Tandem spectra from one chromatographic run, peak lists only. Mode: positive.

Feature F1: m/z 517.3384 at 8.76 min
s, >30%: 517.3373 | m, 5-30%: 311.2968 | w, <5%: 515.3586 377.2191 313.3031 312.3004 89.0617

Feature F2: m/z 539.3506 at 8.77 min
s, >30%: 539.3514 | m, 5-30%: 311.2965 256.2650 | w, <5%: 312.2990 283.2634 282.2794 281.2972 257.2715 223.0692 184.8879

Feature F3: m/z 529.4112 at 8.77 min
s, >30%: 529.4122 | w, <5%: 527.3986 495.3277 354.0738 311.2939 184.8898 117.0709

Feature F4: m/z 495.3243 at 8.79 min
s, >30%: 495.3246 | m, 5-30%: 311.2956 | w, <5%: 493.3236 313.3040 312.2955 133.0827

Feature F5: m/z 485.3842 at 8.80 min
s, >30%: 485.3844 | m, 5-30%: 311.2961 228.2339 | w, <5%: 312.2984 284.2695 283.2684 184.8902 89.0604

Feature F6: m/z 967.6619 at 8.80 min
s, >30%: 967.6624 | w, <5%: 965.6342 964.6957 964.6050 312.2987 311.2974

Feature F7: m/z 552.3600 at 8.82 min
s, >30%: 552.3597 | m, 5-30%: 550.6265 337.3118 | w, <5%: 356.0709 339.3169 338.3184 227.2017 133.0869 95.0858 89.0611

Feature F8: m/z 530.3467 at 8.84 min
s, >30%: 530.3459 | w, <5%: 338.3130 337.3098 184.8882 177.1130 133.0872 119.0842 97.1038

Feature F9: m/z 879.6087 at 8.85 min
s, >30%: 879.6093 | w, <5%: 312.2986 311.2959 307.2658

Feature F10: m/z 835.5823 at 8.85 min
s, >30%: 835.5828 | w, <5%: 833.5677 312.2991 311.2966

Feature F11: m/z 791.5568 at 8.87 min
s, >30%: 791.5554 | w, <5%: 789.5399 312.2996

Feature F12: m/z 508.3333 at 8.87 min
s, >30%: 508.3326 | m, 5-30%: 283.2623 256.2704 | w, <5%: 257.2689

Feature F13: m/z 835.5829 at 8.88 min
s, >30%: 835.5826 | w, <5%: 833.5630 747.5405 307.2653 133.0866 89.0583

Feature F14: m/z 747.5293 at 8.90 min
s, >30%: 747.5289

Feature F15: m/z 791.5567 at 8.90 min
s, >30%: 791.5572 | m, 5-30%: 789.5363 | w, <5%: 789.4455 788.4862 312.2984 308.2685 307.2648 184.8877 117.0929

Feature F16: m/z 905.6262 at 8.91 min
s, >30%: 905.6254 | w, <5%: 747.5257 338.3149 337.3112

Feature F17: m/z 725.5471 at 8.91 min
s, >30%: 311.2958 | m, 5-30%: 312.3000 227.2005 171.1393 133.0859 | w, <5%: 685.4352 313.3092 307.2622 284.8195 89.0599

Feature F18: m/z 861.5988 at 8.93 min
s, >30%: 861.5986 | w, <5%: 338.3180

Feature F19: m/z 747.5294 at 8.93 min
s, >30%: 747.5269 745.5139 | m, 5-30%: 307.2658 | w, <5%: 745.4081 744.4925 284.8148

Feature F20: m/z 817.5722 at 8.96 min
s, >30%: 817.5721 | w, <5%: 307.2636 133.0850

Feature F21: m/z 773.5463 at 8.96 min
s, >30%: 773.5455 | w, <5%: 338.3160

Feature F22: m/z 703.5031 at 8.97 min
s, >30%: 701.4876 | m, 5-30%: 703.4984 337.3168 | w, <5%: 308.2691 307.2649 184.8868 133.0838

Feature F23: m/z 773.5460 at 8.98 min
s, >30%: 773.5457 | w, <5%: 338.3121 307.2661

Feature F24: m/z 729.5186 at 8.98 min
s, >30%: 729.5181 | w, <5%: 307.2663

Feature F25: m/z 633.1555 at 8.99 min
s, >30%: 633.1537 | m, 5-30%: 631.4587 358.0710 357.0688 356.0802 285.0077 225.0646 | w, <5%: 361.0309 355.0726 299.0764

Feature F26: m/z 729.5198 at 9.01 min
s, >30%: 729.5207 | w, <5%: 686.4467 685.4387 429.3419 308.2658 307.2597 227.2024 184.8859 133.0874 80.9478

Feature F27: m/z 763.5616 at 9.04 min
s, >30%: 763.5622 | w, <5%: 761.5587 307.2673 133.0871 89.0605

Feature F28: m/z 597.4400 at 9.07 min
s, >30%: 597.4388 | m, 5-30%: 312.3353 307.2656 95.0844 | w, <5%: 594.5876 285.8193 82.9440

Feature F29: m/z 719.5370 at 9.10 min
s, >30%: 719.5321 | m, 5-30%: 717.5338 666.0941 625.3738 308.2664 307.2672 284.8164 133.0878

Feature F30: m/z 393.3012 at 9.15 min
s, >30%: 393.3011 149.0235 | m, 5-30%: 281.1732 | w, <5%: 391.1754 184.8909 167.0339

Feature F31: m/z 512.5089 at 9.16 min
s, >30%: 512.5096 283.2651 256.2645 | m, 5-30%: 311.2991 284.2695 274.2777 259.9986 257.2687 241.9902 228.2328

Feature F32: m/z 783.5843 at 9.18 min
s, >30%: 413.2704 393.3010 | m, 5-30%: 414.2736 394.3058 301.1430 | w, <5%: 415.2770 395.3085 302.1459 281.1753 171.0056

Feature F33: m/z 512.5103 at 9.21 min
s, >30%: 512.5090 283.2665 256.2664 | m, 5-30%: 284.2684 274.2778 257.2693 228.2331 88.0755 | w, <5%: 311.2945 275.2788

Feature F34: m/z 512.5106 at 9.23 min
s, >30%: 512.5095 283.2661 256.2659 | m, 5-30%: 311.2949 284.2689 274.2799 257.2702 228.2343 88.0756 | w, <5%: 102.0928

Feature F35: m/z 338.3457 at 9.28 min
s, >30%: 338.3458 149.1330 135.1176 121.1019 109.1013 107.0859 100.0762 97.1019 95.0857 83.0863

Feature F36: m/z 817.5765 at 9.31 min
s, >30%: 817.5771 | w, <5%: 763.1510 307.2645 284.8180 228.2083 199.1723

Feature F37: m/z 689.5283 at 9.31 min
s, >30%: 689.5284 | m, 5-30%: 687.4540 686.9635 686.4641 307.2668 284.8171 228.2065 227.2022 190.9012 133.0831

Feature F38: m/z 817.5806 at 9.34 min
s, >30%: 817.5790 | m, 5-30%: 763.1557 730.4838 307.2677 284.8162 190.9080

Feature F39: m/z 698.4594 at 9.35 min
s, >30%: 698.4616 | m, 5-30%: 446.7262 307.2672 227.2008 190.9008

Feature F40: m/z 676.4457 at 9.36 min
s, >30%: 676.4477 | m, 5-30%: 227.2029 | w, <5%: 674.7602 576.3542 284.8225 228.2054 184.8895 109.1002

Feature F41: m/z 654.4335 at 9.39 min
s, >30%: 654.4318 | m, 5-30%: 227.2025 | w, <5%: 307.2659 284.8178 228.2066 227.1320 190.9033

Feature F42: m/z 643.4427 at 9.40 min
s, >30%: 227.2018 | m, 5-30%: 643.4522 641.7493 641.4203 541.3809 333.1865 307.2698 229.2068 228.2069 162.9077

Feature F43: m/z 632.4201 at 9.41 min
s, >30%: 632.4188 | m, 5-30%: 227.2037 | w, <5%: 612.0528 532.8307 228.2054 184.8910

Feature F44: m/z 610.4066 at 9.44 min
s, >30%: 610.4058 | m, 5-30%: 227.2022 | w, <5%: 541.3792 283.2675 228.2054 184.8879

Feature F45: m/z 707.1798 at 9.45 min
s, >30%: 707.1782 | w, <5%: 610.4065 430.0952 358.0678 357.0787 356.0753 355.0749 343.0208 225.0644 223.0614

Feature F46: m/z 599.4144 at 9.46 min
s, >30%: 227.2027 | m, 5-30%: 597.7213 597.3881 228.2052 | w, <5%: 497.3529 377.2192 333.1887 271.2290 229.2100 95.0862

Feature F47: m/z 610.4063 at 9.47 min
s, >30%: 610.4061 | m, 5-30%: 227.2032 | w, <5%: 510.3165 371.1166 283.2670 267.0030 228.2047 184.8898 109.1000

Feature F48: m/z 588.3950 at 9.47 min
s, >30%: 588.3923 | m, 5-30%: 227.2030 | w, <5%: 558.0234 228.2073 184.8907

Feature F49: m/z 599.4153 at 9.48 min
s, >30%: 227.2020 | m, 5-30%: 597.7183 597.5952 597.3825 284.8170 228.2052 | w, <5%: 596.6019 503.3680 311.2993 83.0869

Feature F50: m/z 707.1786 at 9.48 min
s, >30%: 707.1790 307.2681 | m, 5-30%: 588.8932 588.3907 339.3330 284.8184 | w, <5%: 432.0830 355.0784 281.0604 82.9475

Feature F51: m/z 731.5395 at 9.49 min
s, >30%: 731.5381 | m, 5-30%: 729.5275 589.3964 588.8917 588.3905 308.2754 307.2676 284.8205

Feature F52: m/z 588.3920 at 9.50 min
s, >30%: 588.3920 | m, 5-30%: 227.2029 | w, <5%: 558.0327 228.2052

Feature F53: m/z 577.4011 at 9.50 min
s, >30%: 227.2024 | m, 5-30%: 575.3865 228.2039 | w, <5%: 575.5147 377.2144 333.1933 229.2069 184.8924 95.0827 80.9496

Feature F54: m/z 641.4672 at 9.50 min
s, >30%: 641.4692 | w, <5%: 339.3338 307.2608 285.8159 284.8226 283.2682 162.9081

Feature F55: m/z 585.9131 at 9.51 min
s, >30%: 558.0200 227.2034 | m, 5-30%: 475.9941 456.0016 228.2109 184.8895

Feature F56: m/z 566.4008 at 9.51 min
s, >30%: 227.2022 | m, 5-30%: 228.2070

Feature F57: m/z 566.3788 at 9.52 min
s, >30%: 566.3785 | w, <5%: 284.2979 228.2071 227.2029

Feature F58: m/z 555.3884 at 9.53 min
s, >30%: 227.2023 | m, 5-30%: 228.2064 | w, <5%: 552.6356 333.1892 283.2856 282.2811 184.8889 183.1740 109.1013 95.0854

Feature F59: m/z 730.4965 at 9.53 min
s, >30%: 730.4918 | m, 5-30%: 581.8686 581.3694 307.2664 | w, <5%: 686.4439 582.3702 566.3762 308.2705 284.8142 133.0864

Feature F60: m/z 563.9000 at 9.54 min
s, >30%: 227.2019 | m, 5-30%: 561.3959 560.5309 333.2011 284.8175 284.3034 283.2835 282.2804 228.2067 184.8873

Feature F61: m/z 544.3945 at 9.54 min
s, >30%: 227.2024 | m, 5-30%: 541.5443 228.2085 109.1024

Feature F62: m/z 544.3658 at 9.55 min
s, >30%: 544.3652 | w, <5%: 541.5458 228.2047 227.2020

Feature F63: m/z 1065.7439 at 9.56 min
s, >30%: 1065.7438 | w, <5%: 284.8168 228.2054 227.2026

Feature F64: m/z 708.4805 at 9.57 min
s, >30%: 708.4797 | m, 5-30%: 559.8564 559.3480 307.2641 | w, <5%: 560.3521 544.3637 541.3709 354.0835 284.8147 89.0574

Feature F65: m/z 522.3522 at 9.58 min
s, >30%: 522.3524 | m, 5-30%: 227.2019 | w, <5%: 242.8523 190.9022

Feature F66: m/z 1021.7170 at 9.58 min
s, >30%: 1021.7164 | w, <5%: 1017.7601 228.2058 227.2022

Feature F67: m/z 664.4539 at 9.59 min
s, >30%: 664.4539 | m, 5-30%: 607.4060 552.3370 551.3297 515.8248 515.3289 495.2727 307.2664 284.8181 | w, <5%: 496.2831

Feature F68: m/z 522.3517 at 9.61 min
s, >30%: 522.3523 | m, 5-30%: 227.1995 190.9051 184.8883

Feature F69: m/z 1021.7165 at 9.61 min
s, >30%: 1021.7170 | w, <5%: 1018.7416 1017.7460 229.2094 227.2041

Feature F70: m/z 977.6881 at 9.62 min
s, >30%: 977.6895 | w, <5%: 228.2053 227.2028

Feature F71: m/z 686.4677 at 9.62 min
s, >30%: 686.4655 | m, 5-30%: 453.3410 355.0763 307.2698 190.9039 | w, <5%: 497.3432 342.7751

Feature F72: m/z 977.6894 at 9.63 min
s, >30%: 977.6895 | w, <5%: 228.2062 227.2022

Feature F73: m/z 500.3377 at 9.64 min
s, >30%: 500.3374 | m, 5-30%: 284.8188 227.2012 184.8897

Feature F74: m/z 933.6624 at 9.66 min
s, >30%: 933.6619 | w, <5%: 228.2055 227.2027

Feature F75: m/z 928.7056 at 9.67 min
s, >30%: 227.2025 | m, 5-30%: 928.7098 228.2061 | w, <5%: 359.2813 271.2289 229.2092

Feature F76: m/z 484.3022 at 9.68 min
s, >30%: 227.2033 | m, 5-30%: 481.2712 427.1565 383.1228 297.0662 295.0706 251.0435 228.2073 207.0169 184.8913

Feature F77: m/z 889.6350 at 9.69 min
s, >30%: 889.6353 | w, <5%: 228.2055 227.2025

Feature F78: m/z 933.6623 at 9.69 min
s, >30%: 933.6614 | w, <5%: 228.2057 227.2020

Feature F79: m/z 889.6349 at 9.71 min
s, >30%: 889.6354 | w, <5%: 228.2068 227.2031

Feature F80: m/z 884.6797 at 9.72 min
s, >30%: 227.2024 | m, 5-30%: 884.6760 228.2060 | w, <5%: 359.2826 307.2670 284.8144 271.2307

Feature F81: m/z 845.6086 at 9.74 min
s, >30%: 845.6090 | w, <5%: 228.2060 227.2027

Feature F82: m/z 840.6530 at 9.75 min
s, >30%: 227.2028 | m, 5-30%: 840.6523 228.2062 | w, <5%: 359.2833 271.2279 229.2098

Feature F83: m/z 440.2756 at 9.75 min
s, >30%: 227.2040 207.0176 | m, 5-30%: 427.1510 339.0971 295.0729 253.0428 251.0449 228.2050 221.0385 162.9900

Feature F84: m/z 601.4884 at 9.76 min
s, >30%: 601.4871 321.2444 | m, 5-30%: 322.2496 | w, <5%: 284.8189 184.8893

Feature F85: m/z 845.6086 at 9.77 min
s, >30%: 845.6081 | w, <5%: 228.2057 227.2023

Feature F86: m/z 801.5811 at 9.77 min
s, >30%: 801.5812 | w, <5%: 227.2020

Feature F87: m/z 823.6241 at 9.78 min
s, >30%: 227.2025 | m, 5-30%: 821.6210 228.2053 | w, <5%: 823.6251 820.5669 819.5577 523.3781 284.8250 133.0839

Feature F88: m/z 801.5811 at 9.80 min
s, >30%: 801.5811 | w, <5%: 228.2061 227.2029

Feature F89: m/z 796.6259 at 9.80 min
s, >30%: 227.2023 | m, 5-30%: 796.6231 228.2057 | w, <5%: 359.2828 229.2082

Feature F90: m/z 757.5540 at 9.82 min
s, >30%: 757.5540

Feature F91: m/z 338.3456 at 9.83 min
s, >30%: 338.3499 254.2918 149.1328 135.1166 121.1040 114.0915 109.1001 97.1017 97.0646 83.0858

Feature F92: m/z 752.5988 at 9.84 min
s, >30%: 227.2025 | m, 5-30%: 752.5984 228.2058 | w, <5%: 557.3710 229.2087

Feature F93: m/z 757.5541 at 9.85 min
s, >30%: 757.5538 | w, <5%: 227.2021

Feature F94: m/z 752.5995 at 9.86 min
s, >30%: 227.2023 | m, 5-30%: 711.3856 710.3901 709.3926 228.2040 | w, <5%: 752.5919 712.3837 284.8161 229.2065 80.9464

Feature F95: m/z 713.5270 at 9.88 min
s, >30%: 713.5273

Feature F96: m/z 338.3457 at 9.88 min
s, >30%: 338.3421 149.1320 142.1232 139.1125 135.1172 121.1020 114.0908 102.0937 97.1025 81.0680

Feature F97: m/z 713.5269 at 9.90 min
s, >30%: 713.5270

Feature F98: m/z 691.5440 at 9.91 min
s, >30%: 227.2020 | m, 5-30%: 228.2056 190.9034 | w, <5%: 354.0813 285.8160 284.8151 191.9028 80.9464

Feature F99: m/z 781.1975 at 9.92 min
s, >30%: 781.1989 | m, 5-30%: 355.0728 284.8175 | w, <5%: 373.1031 359.0752 357.0651 356.0770 342.7779 227.2034 173.0767

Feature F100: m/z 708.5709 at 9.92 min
s, >30%: 227.2027 | m, 5-30%: 371.1663 342.7765 284.8168 228.2045 190.9035

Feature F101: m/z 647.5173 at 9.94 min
s, >30%: 227.2020 | m, 5-30%: 228.2053 | w, <5%: 441.2960 385.2315 347.1802 229.2106 190.9040 189.1670 184.8899 82.9456

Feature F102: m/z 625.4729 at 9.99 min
s, >30%: 625.4729 622.0364 | m, 5-30%: 623.0394 540.0125 | w, <5%: 558.0236 477.9950 476.0003 455.9926 393.9756 331.9580

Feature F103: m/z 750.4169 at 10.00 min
s, >30%: 711.3904 710.3931 709.3897 | m, 5-30%: 712.3879 | w, <5%: 713.3857 695.3584 694.3512 693.3567 284.8141 158.9660

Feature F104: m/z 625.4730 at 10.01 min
s, >30%: 622.0367 | m, 5-30%: 625.4726 623.0388 540.0118 | w, <5%: 558.0220 541.0161 477.9945 475.9983 455.9929 393.9748

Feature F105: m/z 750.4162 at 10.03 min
s, >30%: 711.3911 710.3923 709.3893 | m, 5-30%: 712.3939 | w, <5%: 713.3862 695.3558 694.3638 693.3413 284.8159 190.9023

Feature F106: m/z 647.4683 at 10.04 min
s, >30%: 647.4663 | m, 5-30%: 442.2982 441.2989 347.1808 291.1198 147.1218 | w, <5%: 591.4044 348.1823 284.8188 80.9510

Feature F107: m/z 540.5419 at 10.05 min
s, >30%: 540.5417 311.2982 284.2993 283.2672 256.2652 | m, 5-30%: 299.3075 285.3017 282.2799 257.2692 184.8896

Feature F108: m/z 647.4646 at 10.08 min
s, >30%: 647.4645 | m, 5-30%: 645.4713 441.2958 347.1840 184.8880 147.1196 82.9460 | w, <5%: 592.4040 284.8187

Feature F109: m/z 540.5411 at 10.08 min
s, >30%: 540.5403 311.2949 283.2672 256.2653 | m, 5-30%: 312.3018 302.3024 285.2974 284.2959 282.2824 257.2680

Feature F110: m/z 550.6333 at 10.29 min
s, >30%: 550.6356 | m, 5-30%: 298.3539 | w, <5%: 190.9009

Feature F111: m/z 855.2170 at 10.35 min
s, >30%: 855.2175 | m, 5-30%: 373.1035 371.1036 357.0734 356.0727 355.0719 301.0622 299.0626 281.0526 223.0643

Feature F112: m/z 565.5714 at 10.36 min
s, >30%: 327.3391 310.3134 282.2813 | m, 5-30%: 565.5739 311.3145 309.3280 300.3094 299.3086 283.2841 281.2968

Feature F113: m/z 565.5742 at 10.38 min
s, >30%: 310.3134 282.2820 | m, 5-30%: 565.5742 327.3392 311.3178 309.3293 300.3109 299.3084 283.2847 281.2969

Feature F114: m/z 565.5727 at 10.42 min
s, >30%: 310.3132 282.2815 | m, 5-30%: 327.3390 311.3175 309.3285 300.3112 299.3085 283.2871 281.2963 | w, <5%: 328.3446

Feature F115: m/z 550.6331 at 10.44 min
s, >30%: 550.6345 | m, 5-30%: 158.9648 80.9490 | w, <5%: 437.1984

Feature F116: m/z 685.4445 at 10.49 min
s, >30%: 685.4417 | m, 5-30%: 190.9048 80.9486 | w, <5%: 437.1958 158.9628

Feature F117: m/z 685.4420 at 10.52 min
s, >30%: 685.4418 | m, 5-30%: 190.9031 | w, <5%: 140.0697

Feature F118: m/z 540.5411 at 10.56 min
s, >30%: 540.5389 311.2977 283.2674 256.2643 | m, 5-30%: 537.3423 537.2571 312.2993 284.2964 282.2816 257.2676

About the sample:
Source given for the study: Marine Sediment
MS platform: impact
Study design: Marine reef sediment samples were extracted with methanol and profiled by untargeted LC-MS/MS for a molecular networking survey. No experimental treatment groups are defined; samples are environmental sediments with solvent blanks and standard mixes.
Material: marine reef sediment
Extract: 50% methanol
Method: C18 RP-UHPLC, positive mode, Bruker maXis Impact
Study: SEED Sediment Samples Dec 2018
Accession: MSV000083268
